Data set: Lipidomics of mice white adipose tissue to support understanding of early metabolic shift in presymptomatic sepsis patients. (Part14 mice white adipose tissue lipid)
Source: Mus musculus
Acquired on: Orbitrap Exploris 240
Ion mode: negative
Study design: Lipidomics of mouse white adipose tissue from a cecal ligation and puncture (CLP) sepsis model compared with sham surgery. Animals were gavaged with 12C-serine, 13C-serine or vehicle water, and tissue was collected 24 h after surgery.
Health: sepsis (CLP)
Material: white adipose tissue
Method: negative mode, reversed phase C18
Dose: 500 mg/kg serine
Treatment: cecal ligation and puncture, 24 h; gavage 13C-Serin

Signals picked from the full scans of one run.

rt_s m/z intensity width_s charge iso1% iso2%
811 1092.057 3.0e6 4 1 67 62
811 1090.060 2.1e6 5 1 95 -
813 1040.122 1.4e6 3 1 75 98
813 951.234 4.1e7 4 1 87 78
813 1019.221 6.1e6 3 1 88 79
813 941.205 4.8e6 3 1 80 97
813 815.178 3.7e6 4 1 83 60
813 905.228 3.1e6 4 1 81 88
813 743.139 2.0e6 3 1 61 57
813 593.122 1.7e6 4 1 60 42
815 1120.143 2.5e6 3 1 70 50
815 1118.143 1.7e6 3 1 86 -
815 1109.249 1.4e6 3 1 104 69
815 1128.174 1.4e6 3 1 95 95
815 965.195 4.9e7 4 1 89 85
815 875.144 1.8e7 4 1 86 75
815 803.105 3.4e6 4 1 77 70
815 893.155 2.6e6 5 1 80 67
815 728.560 2.4e6 5 1 49 10
816 1254.147 1.9e6 4 1 86 70
817 1011.200 1.3e7 3 1 99 90
817 1165.261 8.9e6 3 1 74 60
817 202.079 7.3e6 5 1 13 -
817 1163.264 5.5e6 3 1 115 -
817 1243.263 4.7e6 5 1 83 89
817 203.087 2.4e6 6 - - -
817 1201.286 1.6e6 3 1 53 57
818 1173.290 1.4e8 3 1 114 -
818 223.028 4.6e7 3 - - -
818 239.060 4.4e7 3 - - -
818 857.675 2.3e7 5 1 55 17
818 313.078 2.2e7 3 1 22 15
818 224.027 6.7e6 3 1 8 -
818 240.058 5.5e6 3 1 9 6
818 241.056 4.9e6 3 - - -
818 297.047 4.7e6 3 - - -
818 225.025 4.5e6 3 - - -
818 1191.282 4.2e6 4 1 98 67
818 387.097 3.2e6 3 1 40 26
818 925.661 3.1e6 5 1 56 20
818 1190.281 2.9e6 4 - - -
818 1241.276 2.8e6 4 1 98 -
818 778.575 1.9e6 5 1 54 -
819 1177.178 6.4e6 9 1 68 41
819 1175.181 4.7e6 11 1 108 -
819 1086.129 2.9e6 6 1 87 65
819 831.659 1.5e7 5 1 54 16
819 743.139 6.8e6 3 1 69 56
819 905.228 1.5e6 5 - - -
820 1116.212 1.9e7 7 1 95 65
820 1115.211 1.7e7 7 - - -
820 815.178 1.1e7 3 1 78 65
820 1026.162 1.1e7 9 1 96 65
820 1025.161 1.0e7 9 - - -
820 1272.208 2.4e6 6 1 96 107
820 1229.207 2.0e6 6 1 94 97
820 899.646 2.0e6 5 1 48 17
820 1262.179 1.9e6 8 1 105 -
822 1161.231 2.8e6 4 1 75 54
822 1159.238 2.4e6 3 1 99 -
824 1277.101 1.6e6 6 1 122 -
825 683.528 1.8e6 4 1 38 12
827 815.178 2.7e7 5 1 74 67
827 593.122 1.6e7 5 1 56 39
827 905.228 1.4e7 5 1 88 81
827 1025.161 8.2e6 4 1 101 99
827 743.139 6.4e6 4 1 70 53
827 639.128 5.7e6 4 1 53 37
827 1019.221 3.3e6 5 1 95 89
828 1217.134 4.3e6 4 1 105 -
829 949.163 2.2e6 4 1 81 84
829 1040.214 1.5e6 4 1 91 65
832 965.195 9.4e6 4 1 94 92
832 1235.145 2.8e6 5 1 108 -
832 875.145 2.8e6 4 1 86 74
832 1169.238 1.5e6 3 1 105 106
836 690.604 3.3e6 3 1 43 12
836 1339.194 2.0e6 7 1 77 47
836 1336.197 1.8e6 7 1 101 -
836 1326.171 1.5e6 5 - - -
836 743.139 1.5e7 4 1 70 55
836 1055.245 1.1e7 4 1 95 96
836 966.195 1.1e7 4 1 98 58
836 1264.297 3.5e6 4 1 92 107
836 1316.296 2.5e6 4 1 127 -
836 1327.171 2.1e6 5 1 112 96
837 1247.309 9.1e7 4 1 123 -
837 223.028 2.6e7 4 - - -
837 313.078 2.1e7 4 1 20 12
837 239.060 1.9e7 4 - - -
837 965.195 1.1e7 4 - - -
837 1025.161 9.1e6 5 1 96 90
837 1239.280 7.1e6 4 1 82 62
837 202.079 5.7e6 4 1 11 -
837 1237.280 5.4e6 4 1 98 -
837 297.047 4.3e6 4 - - -
837 224.027 3.3e6 4 1 11 -
837 387.097 2.9e6 3 1 30 19
837 875.145 2.7e6 4 1 88 71
837 225.025 2.5e6 4 - - -
837 240.059 2.5e6 4 1 16 -
837 241.056 2.1e6 3 - - -
837 203.087 1.9e6 4 - - -
837 1315.295 1.8e6 4 - - -
837 1275.306 1.4e6 4 1 61 40
838 1115.211 1.9e7 5 1 105 105
838 567.088 3.3e6 4 1 56 41
838 1098.201 1.8e6 4 1 101 -
838 1097.200 1.5e6 5 - - -
838 521.082 1.4e6 3 1 41 31
838 845.675 9.4e6 5 1 54 15
838 1338.195 2.3e6 7 - - -
838 913.662 1.5e6 5 1 56 19
840 1204.178 1.5e6 5 1 93 72
842 1157.166 2.6e6 7 1 103 90
843 1055.245 9.4e6 5 1 103 98
843 1085.128 3.1e6 7 1 99 100
843 461.116 2.9e6 4 1 41 24
844 1169.238 2.6e6 5 1 103 100
844 1093.221 2.1e6 5 1 72 53
844 1091.221 1.6e6 5 1 105 -
848 1025.162 5.4e6 6 1 98 95
848 1119.209 2.3e6 6 1 53 23
850 1085.129 2.5e6 4 1 97 -
850 1088.127 1.6e6 5 1 64 -
851 1205.261 2.6e6 10 1 116 -
853 1321.329 7.1e7 3 1 124 -
853 223.028 2.3e7 3 - - -
853 239.060 1.3e7 3 - - -
853 313.078 1.2e7 3 1 22 12
853 1313.299 6.6e6 4 1 77 63
853 1311.299 4.1e6 4 1 116 -
853 202.079 3.2e6 4 1 13 -
853 297.047 2.9e6 4 - - -
853 224.027 2.9e6 4 1 8 -
853 1338.320 2.3e6 4 1 128 -
853 387.097 2.2e6 4 1 32 18
853 225.025 2.1e6 4 - - -
853 743.139 2.1e6 6 1 71 -
853 1389.313 1.8e6 5 1 117 -
853 240.058 1.5e6 3 1 13 -
854 1391.304 3.0e6 5 1 100 85
855 859.690 9.4e6 5 1 52 17
855 1412.215 2.3e6 7 1 76 56
855 927.678 1.7e6 5 1 55 16
855 1410.217 1.5e6 7 1 103 -
857 1157.167 1.8e6 5 - - -
864 692.619 4.3e6 3 1 49 14
864 682.591 1.5e6 4 1 56 41
868 239.060 9.6e6 3 - - -
868 1412.335 2.2e6 4 1 110 -
868 225.025 2.1e6 3 - - -
868 1395.348 4.4e7 3 1 132 -
868 223.028 2.1e7 3 - - -
868 313.078 5.4e6 3 1 23 13
868 1387.317 5.0e6 4 1 84 69
868 1385.319 2.7e6 4 1 122 -
868 224.027 2.6e6 3 1 7 7
868 202.079 2.4e6 4 1 9 -
868 1465.324 2.3e6 5 1 92 86
868 1218.135 2.2e6 25 - - -
868 1250.217 1.9e6 14 1 70 -
868 1217.134 1.8e6 25 - - -
868 297.047 1.8e6 3 - - -
870 1476.206 1.6e6 7 1 100 83
876 1342.197 1.7e6 5 1 88 73
882 1469.367 2.7e7 3 1 144 -
882 223.028 1.5e7 3 - - -
882 239.060 6.3e6 3 - - -
882 1461.336 3.8e6 4 1 87 73
882 313.078 3.7e6 3 1 20 13
882 224.027 2.0e6 3 1 10 -
882 1459.337 1.9e6 4 1 138 -
882 297.047 1.6e6 3 - - -
882 225.025 1.6e6 3 - - -
882 202.079 1.5e6 3 1 10 -
891 1187.251 1.8e6 6 1 117 -
893 1157.167 2.3e6 6 1 115 -
893 1247.219 2.0e6 7 1 124 -
894 223.028 8.2e6 4 - - -
894 239.060 2.0e6 4 - - -
894 313.078 1.7e6 4 1 22 13
905 223.028 5.2e6 3 - - -
915 1447.965 2.5e6 4 1 85 41
916 223.028 3.5e6 4 - - -
926 223.028 2.2e6 4 - - -
1262 248.960 1.9e6 8 1 4 -
1262 316.948 1.8e6 7 1 6 -
1274 249.978 1.6e6 3 1 6 -
1280 249.978 1.8e6 3 1 7 -
